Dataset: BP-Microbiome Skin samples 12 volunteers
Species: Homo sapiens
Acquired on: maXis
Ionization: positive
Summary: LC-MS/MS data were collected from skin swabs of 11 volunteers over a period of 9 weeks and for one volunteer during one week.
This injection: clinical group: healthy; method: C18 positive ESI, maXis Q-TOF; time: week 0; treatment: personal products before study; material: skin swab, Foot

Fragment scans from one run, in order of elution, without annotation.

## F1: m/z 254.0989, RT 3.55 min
172.0938: 100.0
172.1239: 56.0
235.1617: 55.0
211.9443: 53.2
109.0996: 49.5
143.1038: 46.8
191.0006: 44.9
153.9730: 44.0
190.0841: 44.0
113.0921: 40.4
87.0399: 39.5
220.1015: 39.5
127.0714: 37.6
176.0308: 34.9
212.1006: 31.2
145.0365: 29.3
212.0167: 13.8
235.1982: 11.9
134.1546: 5.5

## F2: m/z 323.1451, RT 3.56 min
323.1448: 100.0
305.1206: 13.2
181.0135: 12.0
202.1141: 11.8
307.1101: 11.1
231.0854: 10.2
239.0860: 9.8
233.1084: 9.7
247.1664: 9.7
213.1267: 9.5
252.9156: 9.5
268.1423: 8.9
292.0715: 8.9
141.0187: 8.8
156.1364: 8.8
321.1282: 8.8
195.0134: 8.2
149.1301: 7.9
161.0985: 7.9
235.0610: 7.5
181.0429: 7.3
321.2104: 7.2
160.0028: 6.8
281.1012: 6.8
321.2458: 6.8
219.1470: 6.6
281.1445: 6.6
140.0667: 6.4
321.1745: 6.3
265.0135: 5.9
170.0013: 4.7
229.1885: 4.7
228.0793: 3.8
182.1385: 2.0

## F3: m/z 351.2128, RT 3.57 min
351.2147: 100.0
320.8041: 72.8
128.1718: 71.7
299.1670: 70.7
101.0571: 65.2
294.1339: 62.0
175.1062: 60.9
177.0688: 59.8
214.1175: 56.5
216.9308: 56.5
267.0627: 55.4
225.9707: 53.3
237.1044: 51.1
305.2005: 50.0
167.0696: 48.9
201.1205: 48.9
261.0736: 47.8
336.1913: 43.5
290.1111: 42.4
331.9584: 42.4
333.2926: 42.4
263.0463: 41.3
349.1810: 41.3
251.1231: 39.1
333.2092: 39.1
227.2095: 35.9
185.0773: 34.8
269.7169: 26.1
348.6501: 19.6
222.0819: 18.5
191.0748: 13.0

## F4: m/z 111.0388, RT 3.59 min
99.0138: 100.0
97.0274: 56.1
100.0306: 53.3
88.0241: 52.3
105.0120: 48.6
92.0698: 44.8
107.9556: 25.2
99.0508: 18.7
98.8808: 16.8

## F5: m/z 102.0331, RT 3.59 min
88.0214: 100.0
100.0346: 28.5
97.0290: 18.6
84.9641: 16.9
79.0160: 12.5

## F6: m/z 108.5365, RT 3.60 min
97.0313: 100.0
86.0044: 86.6
95.9998: 85.1
96.0101: 77.6
96.0039: 68.7
106.0309: 64.2
98.0129: 43.3
96.0840: 35.8

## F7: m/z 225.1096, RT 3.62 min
209.1521: 100.0
209.0745: 98.3
141.9551: 91.7
130.0897: 85.0
161.0960: 85.0
191.1463: 85.0
150.9857: 81.7
165.1251: 78.3
138.0997: 76.7
207.1045: 75.0
167.1030: 70.0
159.9651: 66.7

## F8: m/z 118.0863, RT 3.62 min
118.0876: 100.0
100.9652: 26.2

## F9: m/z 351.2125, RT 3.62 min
351.2122: 100.0
271.1684: 24.0
147.1099: 22.9
161.0809: 22.2
195.0995: 20.7
253.1086: 20.4
187.0541: 20.0
333.1693: 18.5
335.2117: 18.5
251.1232: 18.2
349.2107: 18.2
308.7462: 17.8
333.2020: 17.1
101.0571: 16.4
110.0663: 16.4
203.1357: 16.4
133.0861: 16.0
192.9977: 16.0
217.1388: 16.0
335.2954: 15.6
307.1450: 15.3
217.1622: 14.6
328.1232: 13.5
349.1825: 12.4
260.1366: 11.3
253.2889: 9.5
309.2424: 9.5
281.0446: 8.7
313.7226: 8.4
229.0682: 7.6
313.3214: 7.6
334.7459: 4.4

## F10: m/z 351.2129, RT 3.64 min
351.2130: 100.0
105.0710: 32.2
273.1491: 26.2
168.0525: 24.9
306.1701: 24.5
160.9900: 24.0
349.1991: 24.0
123.0764: 23.6
304.0485: 23.6
167.0696: 23.2
316.0471: 22.7
123.0411: 21.9
317.2073: 21.0
291.1888: 20.2
349.1542: 20.2
292.1666: 19.7
313.0679: 19.7
180.0892: 19.3
255.1176: 19.3
265.0522: 19.3
315.1995: 18.9
333.1619: 17.6
315.2242: 16.7
227.2005: 16.3
248.0704: 16.3
206.1243: 15.9
253.0990: 15.5
283.0509: 15.5
303.0545: 15.5
307.1448: 15.0
327.2378: 14.6
213.0860: 12.9
289.1131: 12.9
221.0580: 12.4
336.0929: 12.4
248.9322: 11.6

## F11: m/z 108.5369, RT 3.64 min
106.0291: 100.0
93.0547: 96.1
87.0046: 83.3
90.9497: 38.5
98.0266: 17.9

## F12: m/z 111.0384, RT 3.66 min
87.0035: 100.0
88.0208: 69.3
91.0236: 64.4
96.0096: 57.4
97.0273: 47.5
111.0361: 44.6

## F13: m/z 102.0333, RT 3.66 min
88.0223: 100.0
97.0247: 62.7
100.0226: 7.1

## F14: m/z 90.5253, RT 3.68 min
88.0218: 100.0
88.9756: 98.4
88.5224: 95.2

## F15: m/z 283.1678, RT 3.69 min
107.0481: 100.0
189.1276: 36.8
225.1168: 26.7
270.0891: 22.5
237.0891: 20.2
109.1007: 19.9
123.1227: 19.5
175.1167: 18.6
239.1197: 18.2
134.0671: 17.9
159.1440: 17.6
85.1034: 17.3
147.1002: 16.9
247.2383: 16.6
191.0720: 15.6
241.2177: 15.6
265.1364: 15.6
202.1141: 15.0
223.1377: 14.3
254.9080: 13.4
181.1178: 13.0
262.0188: 12.1
107.9617: 11.1
103.8600: 9.8
243.0520: 9.8
108.0543: 9.4
199.0621: 6.5
133.0585: 5.2
95.0830: 3.3

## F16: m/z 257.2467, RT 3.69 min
257.2445: 100.0
239.1597: 74.1
215.2038: 60.0
103.0754: 56.3
135.1048: 53.3
113.0984: 51.1
98.0995: 43.0
129.0917: 42.2
157.0967: 40.0
163.0751: 40.0
83.0491: 39.3
192.0597: 39.3
125.0937: 38.5
185.1530: 31.1
197.0423: 31.1
113.0604: 30.4
239.0552: 30.4
199.0145: 24.4
239.1136: 19.3
209.9520: 18.5
83.0817: 15.6
193.1854: 11.1
194.7830: 8.9
197.0088: 4.4

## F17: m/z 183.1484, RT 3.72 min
156.1375: 100.0
159.9686: 63.3
177.9694: 36.7
115.9641: 36.2
113.9627: 33.3
171.0396: 31.1
165.0848: 29.9
141.9054: 28.8
141.9628: 28.2
141.0424: 23.2
162.0056: 22.0
93.0681: 20.9
183.1517: 20.3
100.9313: 19.2

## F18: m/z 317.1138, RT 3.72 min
317.1123: 100.0
163.0396: 47.2
242.0057: 36.6
268.0935: 35.4
303.2069: 32.3
255.1144: 31.7
170.9928: 31.1
185.0773: 29.2
260.1013: 29.2
299.1980: 28.6
178.9998: 27.3
182.9927: 27.3
213.1006: 26.1
291.0329: 26.1
273.1196: 24.8
241.1128: 24.2
277.0166: 24.2
312.9519: 24.2
301.0059: 23.6
155.1147: 23.0
191.1737: 18.6
219.1323: 12.4
117.0520: 11.2
133.9612: 9.9
233.2966: 3.7

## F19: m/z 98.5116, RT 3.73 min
98.5102: 100.0
90.5274: 50.6
87.5041: 47.9
88.0218: 47.9
88.5093: 43.0
89.6312: 27.1
89.5748: 23.6
91.5707: 23.6
88.2701: 17.4
89.4657: 7.6

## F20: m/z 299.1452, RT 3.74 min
299.1423: 100.0
107.0507: 20.5
93.0701: 17.8
139.0826: 17.1
257.2466: 16.8
97.0626: 16.3
151.1507: 15.6
211.0741: 14.9
239.2448: 14.9
199.0762: 14.6
253.1243: 14.6
275.2592: 14.4
219.2117: 13.9
258.2643: 13.4
165.0842: 11.9
123.0787: 10.6
145.0700: 10.6
267.2771: 10.6
257.1378: 10.4
184.9475: 10.2
164.0386: 9.9
221.0935: 9.2
239.1105: 8.9
260.8745: 8.9
297.1692: 8.9
256.0933: 8.7
296.9876: 8.7
214.0564: 8.4
282.1453: 7.4
239.9905: 6.2
260.8970: 5.4
285.0109: 5.4
277.1920: 3.7
241.2147: 3.0
285.0780: 3.0

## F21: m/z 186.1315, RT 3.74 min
163.1142: 100.0
145.1047: 59.7
123.1147: 41.7
167.0439: 41.7
164.1380: 41.0
181.1219: 40.3
121.0712: 38.9
186.1334: 36.1
159.0612: 35.4
169.0927: 35.4
109.0987: 34.7
99.0587: 33.3
162.0081: 31.9

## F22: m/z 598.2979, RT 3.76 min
184.0717: 100.0
598.2941: 53.2
205.0469: 29.9
306.1284: 29.3
133.0862: 26.9
389.0861: 26.4
469.4007: 26.4
185.0746: 25.4
97.1018: 24.9
595.3397: 24.9
596.4090: 23.4
132.0515: 22.9
579.3470: 22.9
335.1351: 21.9
417.0753: 21.9
511.2890: 21.9
193.0832: 21.4
276.0910: 21.4
481.2715: 21.4
289.0861: 20.9
365.1924: 20.9
406.1699: 20.9
213.1093: 20.4
579.2513: 20.4
206.0986: 19.9
334.8550: 19.9
441.1422: 19.9
503.3147: 19.9
577.3248: 19.9
238.9384: 19.4
300.8921: 19.4
395.0967: 18.9
251.1011: 17.9
461.3258: 17.9
583.0516: 16.9
553.2873: 16.4

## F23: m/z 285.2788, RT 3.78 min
285.2765: 100.0
217.1094: 46.0
248.1675: 44.7
172.0003: 44.1
121.0909: 43.4
85.0640: 42.8
230.2400: 40.8
97.1038: 40.1
153.1330: 39.5
181.9803: 39.5
223.1645: 38.8
248.2427: 38.8
272.1939: 36.8
170.9252: 34.9
269.1426: 30.9
272.0726: 30.9
85.0979: 29.0
117.0885: 27.0
93.0701: 25.0
173.0944: 24.3
267.1861: 24.3
149.1349: 23.7
239.0337: 21.7
261.0576: 19.1
194.8274: 18.4
227.1196: 15.1
153.9829: 13.8
181.1579: 13.8
233.1539: 13.8
139.1060: 13.2
283.7270: 8.6

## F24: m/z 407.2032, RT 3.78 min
251.1216: 100.0
367.8908: 78.9
263.1076: 66.1
127.0781: 60.5
277.0795: 60.5
173.0813: 59.6
290.9752: 57.8
176.1152: 54.1
354.1951: 52.3
370.1706: 52.3
152.0452: 50.5
210.9701: 50.5
263.1656: 50.5
396.1960: 50.5
265.0782: 48.6
307.1972: 48.6
385.1006: 48.6
405.2195: 48.6
295.0347: 47.7
115.9555: 46.8
247.1383: 45.9
111.0466: 45.0
227.1376: 45.0
245.0800: 45.0
279.1548: 45.0
335.2552: 45.0
217.0655: 43.1
349.1920: 42.2
107.0466: 41.3
282.0585: 40.4
351.2495: 40.4
373.1599: 40.4
184.0456: 39.5
238.1893: 39.5
325.2236: 39.5
231.9686: 38.5

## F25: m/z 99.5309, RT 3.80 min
88.0227: 100.0
97.0272: 50.6
87.0034: 50.0
89.0225: 24.7

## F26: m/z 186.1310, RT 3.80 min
163.1143: 100.0
176.0677: 58.6
145.1043: 51.1
162.9761: 50.4
181.1256: 47.4
135.0818: 45.9
146.1711: 40.6
116.0347: 39.1
95.0191: 38.4
166.0434: 37.6
127.0871: 36.8
155.0355: 35.3
186.1281: 31.6

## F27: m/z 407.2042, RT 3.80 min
407.2029: 100.0
227.1316: 57.2
235.1037: 43.9
387.2101: 37.8
175.1352: 36.7
311.2241: 35.5
321.1709: 35.5
182.0715: 35.0
258.0503: 34.4
127.0737: 32.8
404.7689: 32.8
205.1209: 31.1
391.2064: 30.6
337.1689: 28.9
165.0203: 28.3
405.1920: 27.8
210.0068: 27.2
231.1005: 27.2
329.0997: 27.2
245.1330: 26.7
127.1140: 26.1
264.9973: 26.1
349.1922: 26.1
371.2346: 26.1
115.0689: 25.6
293.1307: 25.6
371.2040: 25.0
405.2675: 25.0
354.1952: 24.4
389.9374: 24.4
373.1906: 23.3
249.1519: 22.8
269.0448: 22.8
382.1104: 22.8
251.1137: 21.1
390.9902: 21.1

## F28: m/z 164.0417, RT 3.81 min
133.0425: 100.0
108.0547: 97.3
131.0460: 93.3
164.0444: 89.2
105.0343: 87.8
145.1035: 74.3
107.0466: 68.9
139.9783: 66.2
85.1016: 59.4
148.0856: 48.6
130.8799: 8.1

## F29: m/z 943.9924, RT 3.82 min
943.9861: 100.0
263.1849: 30.3
415.1815: 22.6
337.2199: 21.9
626.6692: 21.9
480.1861: 20.9
826.1765: 20.9
675.1722: 20.2
271.0887: 19.5
391.2102: 19.5
393.2260: 19.2
887.7768: 19.2
430.0688: 18.8
939.4094: 18.8
933.9216: 17.8
225.0780: 17.1
349.0992: 17.1
358.1343: 17.1
99.0429: 16.7
251.1262: 16.4
313.1172: 16.4
334.1350: 16.4
488.0547: 16.4
673.9899: 16.4
771.0409: 16.4
746.3469: 16.0
847.3143: 16.0
271.0014: 15.7
551.2504: 15.7
838.0121: 15.7
769.2976: 15.0
667.1947: 14.3
813.2739: 13.9
883.0151: 13.9
933.3385: 13.9
546.1050: 13.6

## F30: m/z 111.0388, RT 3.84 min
97.0254: 100.0
96.0083: 89.0
99.0130: 78.0
111.0411: 75.8
77.9979: 74.7
82.0179: 72.5
79.0142: 69.2
88.0218: 59.3
100.0310: 43.9
79.0318: 39.6

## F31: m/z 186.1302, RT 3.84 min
163.1131: 100.0
151.1224: 39.4
168.9737: 38.9
171.1019: 37.5
154.0790: 36.5
163.0750: 34.6
169.1211: 27.9
83.0835: 27.4
145.1034: 27.4
84.9585: 26.4
181.1264: 26.0
146.1090: 25.5
120.0518: 25.0
186.1336: 25.0
164.1175: 23.6
180.0198: 16.3
77.0056: 15.9
163.0496: 13.0
163.1715: 8.7
167.1055: 3.8

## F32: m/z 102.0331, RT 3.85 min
79.0192: 100.0
88.0223: 52.2
97.0273: 47.8
91.0293: 44.1
100.0325: 39.0
93.9813: 35.3
84.9604: 23.5

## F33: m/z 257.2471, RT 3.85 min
257.2437: 100.0
83.0872: 54.9
169.1573: 49.6
241.1157: 39.8
89.0618: 38.4
238.2229: 37.6
221.2117: 36.1
191.1626: 33.8
111.0424: 30.8
131.0869: 27.8
196.9641: 22.6

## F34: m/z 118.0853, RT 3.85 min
118.0866: 100.0
112.9822: 21.7

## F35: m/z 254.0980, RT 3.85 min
195.0968: 100.0
254.0991: 77.5
172.0962: 76.0
143.0490: 55.0
239.1412: 53.5
245.1047: 52.7
107.0815: 48.8
194.0788: 46.5
206.1299: 46.5
154.0173: 45.7
234.9786: 43.4
209.1146: 41.1
131.0823: 39.5
93.0662: 38.0
159.0210: 38.0
89.9344: 37.2
212.8539: 35.7
237.0064: 34.9
237.2206: 34.1
231.0429: 31.8
213.7510: 30.2
211.9326: 26.4
218.0417: 24.8
223.2416: 23.3
222.8675: 20.9
179.0715: 20.2
222.1944: 15.5
123.1139: 12.4
223.1763: 7.0

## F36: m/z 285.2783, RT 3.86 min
285.2766: 100.0
267.1665: 56.9
134.8484: 55.2
129.0894: 49.1
95.0868: 47.4
276.1073: 45.7
160.0203: 44.8
193.1135: 44.8
135.1163: 42.2
123.1128: 41.4
134.1039: 41.4
213.9632: 38.8
215.2008: 37.1
203.1384: 35.4
223.0605: 34.5
261.1538: 32.8
255.1143: 30.2
117.0885: 22.4
269.1131: 21.6
283.7469: 19.8
97.0939: 13.8
243.0365: 12.1

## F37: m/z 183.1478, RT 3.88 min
183.1510: 100.0
159.9876: 86.8
159.9684: 67.8
160.0756: 61.1
149.0232: 49.6
157.1490: 49.6
113.9626: 45.5
109.0612: 44.6
119.0910: 43.8
166.1176: 41.3
98.9696: 40.5
141.9584: 38.8
130.9640: 38.0
145.9403: 37.2
156.1389: 35.5
125.0603: 34.7
86.0578: 33.9
161.9549: 31.4
143.9157: 27.3

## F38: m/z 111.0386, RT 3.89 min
79.0157: 100.0
99.0120: 92.4
91.0255: 70.6
96.0082: 58.0
88.0227: 53.8
87.0051: 52.9
97.0273: 47.9
100.0087: 44.5
102.0286: 26.0
91.9000: 17.7

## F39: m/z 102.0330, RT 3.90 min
91.0236: 100.0
88.0233: 99.0
79.0198: 54.1
84.9556: 54.1
97.0273: 45.9
97.0508: 19.4

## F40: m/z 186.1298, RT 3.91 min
163.1124: 100.0
181.1221: 72.8
145.1027: 45.5
134.9709: 39.2
186.1310: 37.0
127.0930: 33.6
99.0619: 30.6
133.0998: 29.8
93.0374: 28.5
180.0199: 28.5
156.9522: 23.8
145.0819: 23.4
126.0583: 23.0
164.1228: 22.6
174.0739: 22.6
153.9779: 21.7
128.0975: 20.0
140.1137: 17.0
163.0116: 17.0
124.1594: 12.3
75.0246: 7.2
163.1614: 6.4
123.1139: 4.3
